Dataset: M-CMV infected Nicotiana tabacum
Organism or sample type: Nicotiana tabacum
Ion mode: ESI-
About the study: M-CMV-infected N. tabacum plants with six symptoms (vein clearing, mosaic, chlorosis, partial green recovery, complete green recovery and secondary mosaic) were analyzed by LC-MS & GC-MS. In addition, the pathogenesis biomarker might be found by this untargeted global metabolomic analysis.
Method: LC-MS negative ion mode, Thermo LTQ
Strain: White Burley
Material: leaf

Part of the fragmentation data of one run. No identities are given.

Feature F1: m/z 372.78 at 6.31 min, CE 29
149.02|24
150.82|26
153.87|22
186.00|22
310.90|999
326.60|37
327.96|345
328.57|107
332.12|86
332.92|106
334.04|41
341.08|196
345.42|20
346.85|155
347.95|27
354.01|47
356.99|42
359.07|47
367.43|65
372.49|51
373.13|32

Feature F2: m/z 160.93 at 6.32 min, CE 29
58.84|77
72.78|106
82.86|46
84.83|41
86.82|38
88.96|88
96.90|91
98.76|59
100.74|231
102.88|38
112.69|159
114.81|52
115.77|45
116.72|999
117.80|25
129.88|81
130.91|291
131.92|31
132.76|230
142.93|132
160.88|125

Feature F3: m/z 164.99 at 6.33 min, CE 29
59.69|49
60.81|65
73.79|194
74.85|125
75.76|121
83.72|54
84.88|27
86.67|100
91.96|41
92.76|129
99.86|37
100.75|126
101.83|129
102.84|106
103.72|68
105.85|56
116.92|25
117.83|81
118.81|56
119.87|45
120.83|536
122.02|60
128.83|27
131.68|62
132.84|271
133.87|62
135.01|27
135.93|274
136.84|794
137.88|29
146.97|999
148.39|171
149.02|389
149.99|64
150.93|23
164.99|276

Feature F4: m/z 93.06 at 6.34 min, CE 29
72.90|5
73.95|3
92.74|999

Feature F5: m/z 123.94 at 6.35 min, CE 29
59.85|113
61.67|999
79.62|867
80.86|28
90.82|49
91.76|44
92.84|55
93.82|31
103.85|59
104.77|189
105.84|63
123.81|944

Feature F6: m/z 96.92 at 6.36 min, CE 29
52.68|22
96.75|999

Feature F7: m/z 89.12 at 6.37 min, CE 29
70.94|1
88.85|999

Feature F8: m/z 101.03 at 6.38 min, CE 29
56.71|15
81.82|15
82.87|3
100.81|999

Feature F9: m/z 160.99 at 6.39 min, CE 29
58.75|80
70.79|55
72.64|193
82.67|88
84.88|46
86.86|46
88.77|112
96.71|81
98.75|63
100.87|329
102.80|35
112.75|171
114.83|102
116.64|999
117.82|46
120.93|20
129.77|51
130.74|433
132.71|429
141.84|33
142.98|139
160.91|177

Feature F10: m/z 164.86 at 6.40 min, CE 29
58.69|60
59.81|60
60.70|39
61.83|34
72.88|72
73.78|352
74.71|247
75.83|77
83.88|44
86.82|97
88.89|26
90.82|36
92.99|153
99.84|56
100.79|140
101.81|365
102.81|122
103.83|72
105.79|50
106.87|26
115.02|43
118.07|75
118.97|60
119.64|60
120.87|373
121.84|38
132.02|131
133.01|286
133.96|58
136.10|434
136.97|951
146.05|49
146.87|999
147.95|157
148.94|461
164.84|426

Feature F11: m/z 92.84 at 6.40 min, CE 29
61.89|1
72.88|3
89.95|2
92.81|999

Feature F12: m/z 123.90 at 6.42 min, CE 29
59.89|56
61.13|91
61.74|999
79.20|217
79.82|677
90.75|32
91.78|68
92.89|61
103.64|89
104.85|244
105.75|54
123.88|483

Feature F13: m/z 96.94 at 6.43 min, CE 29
52.69|28
96.71|999

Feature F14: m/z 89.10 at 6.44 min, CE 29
87.94|187
88.84|999

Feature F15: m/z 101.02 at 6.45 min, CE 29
72.89|7
81.86|21
100.76|999

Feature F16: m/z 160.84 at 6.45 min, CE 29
58.72|169
70.88|24
72.84|212
82.73|56
84.92|58
86.81|58
88.77|116
96.77|81
98.84|69
100.78|422
101.98|24
102.71|32
112.97|166
114.92|81
116.09|83
116.81|999
117.93|24
128.80|46
129.90|43
130.86|487
132.77|539
141.77|36
142.91|123
160.83|172

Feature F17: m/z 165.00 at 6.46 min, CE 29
58.89|47
59.74|98
60.76|93
72.85|30
73.72|201
74.75|285
75.86|85
83.97|36
84.88|73
86.89|79
91.90|28
92.81|135
99.59|28
100.86|182
101.81|893
102.85|182
103.90|36
104.96|46
114.71|33
117.84|113
118.87|63
119.79|61
120.90|298
131.67|152
132.77|192
133.87|46
135.04|55
135.77|203
136.85|999
137.96|36
146.07|104
146.91|790
148.35|171
148.96|438
149.81|69
165.08|273

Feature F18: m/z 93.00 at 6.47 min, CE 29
73.88|2
92.73|999

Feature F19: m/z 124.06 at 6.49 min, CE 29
59.83|49
61.74|999
79.53|879
90.91|24
91.91|78
92.86|56
103.80|90
104.83|306
105.89|62
123.83|557

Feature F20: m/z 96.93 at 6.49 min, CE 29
52.73|24
96.80|999

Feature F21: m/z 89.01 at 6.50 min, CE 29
70.88|1
88.76|999

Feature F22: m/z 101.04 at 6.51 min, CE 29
72.88|12
81.81|22
82.87|5
100.89|999

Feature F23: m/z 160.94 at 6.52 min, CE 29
58.77|135
70.74|38
72.70|143
82.81|53
84.85|43
86.65|57
88.14|25
88.87|102
96.86|76
98.84|65
100.68|862
102.85|53
112.96|113
114.65|99
115.65|22
116.74|999
117.86|48
128.89|44
130.04|76
130.97|592
132.13|120
132.91|403
134.02|41
141.96|43
142.78|150
160.94|182

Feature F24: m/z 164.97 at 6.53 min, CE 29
58.71|23
59.76|43
60.71|72
72.86|43
73.85|163
74.88|158
75.75|31
84.89|29
86.71|33
90.02|29
91.82|34
92.88|67
100.86|135
101.79|999
102.83|194
103.74|49
104.85|36
105.71|34
114.21|26
117.79|53
118.94|73
119.90|47
120.79|239
131.97|136
133.04|199
133.89|43
135.01|34
136.04|268
136.94|669
145.11|52
145.94|59
146.87|521
148.05|88
148.89|293
149.82|57
164.81|190

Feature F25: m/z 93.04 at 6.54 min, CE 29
72.94|1
73.88|5
92.82|999

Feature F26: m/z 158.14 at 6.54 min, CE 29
96.90|6
98.91|6
112.83|29
114.93|10
128.89|13
138.99|12
139.98|10
158.00|999

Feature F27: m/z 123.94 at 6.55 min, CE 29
59.68|47
61.72|999
79.10|247
79.73|649
90.93|27
91.98|69
92.83|40
103.81|95
104.95|202
105.91|69
123.85|468

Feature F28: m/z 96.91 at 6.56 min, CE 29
52.69|30
96.75|999

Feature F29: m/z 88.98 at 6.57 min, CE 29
87.90|139
88.84|999

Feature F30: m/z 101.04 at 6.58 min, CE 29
81.86|22
100.70|999

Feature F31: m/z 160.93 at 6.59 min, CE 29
58.84|86
70.73|38
72.76|177
82.90|31
84.90|56
86.74|52
88.91|124
96.83|83
98.03|39
98.86|61
100.84|999
102.87|50
112.85|144
114.95|121
116.23|182
116.90|985
117.78|24
128.87|48
129.81|64
130.78|521
131.85|57
132.79|540
143.03|151
160.90|140

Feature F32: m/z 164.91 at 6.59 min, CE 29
59.77|39
60.77|83
72.80|36
73.76|237
74.77|228
75.85|79
84.87|41
86.79|48
91.82|25
92.74|62
99.78|25
100.93|118
101.86|999
102.93|156
103.97|46
104.93|48
114.86|31
117.95|53
118.90|48
119.86|52
120.98|226
121.86|48
131.90|84
132.87|141
135.01|62
135.83|248
136.88|887
146.10|94
146.92|415
148.09|87
148.84|397
149.88|55
164.96|180

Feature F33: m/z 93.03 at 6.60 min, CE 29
72.97|1
75.91|2
89.86|1
92.80|999

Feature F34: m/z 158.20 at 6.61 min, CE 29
112.87|20
114.99|8
129.00|16
138.93|12
158.05|999

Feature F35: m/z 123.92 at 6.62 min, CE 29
61.74|999
79.60|727
91.82|33
103.69|84
104.69|164
105.81|34
123.85|280

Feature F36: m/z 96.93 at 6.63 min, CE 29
52.75|31
96.68|999

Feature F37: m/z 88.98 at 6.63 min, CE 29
74.90|3
88.69|999

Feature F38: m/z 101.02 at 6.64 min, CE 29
81.84|29
100.82|999

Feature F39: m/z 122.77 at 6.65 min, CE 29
58.63|29
59.76|33
77.79|104
89.90|7
93.72|36
94.90|12
103.91|42
104.95|89
122.91|999

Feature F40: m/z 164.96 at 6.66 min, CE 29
58.80|27
59.63|33
60.94|34
73.73|183
74.88|160
75.90|87
84.85|25
86.73|35
88.71|30
91.92|44
92.91|46
99.74|24
100.92|105
101.77|925
102.77|196
103.82|24
114.90|33
116.95|23
118.03|40
118.95|36
119.89|54
120.99|214
121.86|26
128.84|23
131.83|100
132.94|192
133.84|44
135.69|239
136.92|999
144.05|26
146.07|60
146.93|390
147.84|44
148.96|377
149.87|62
164.90|189
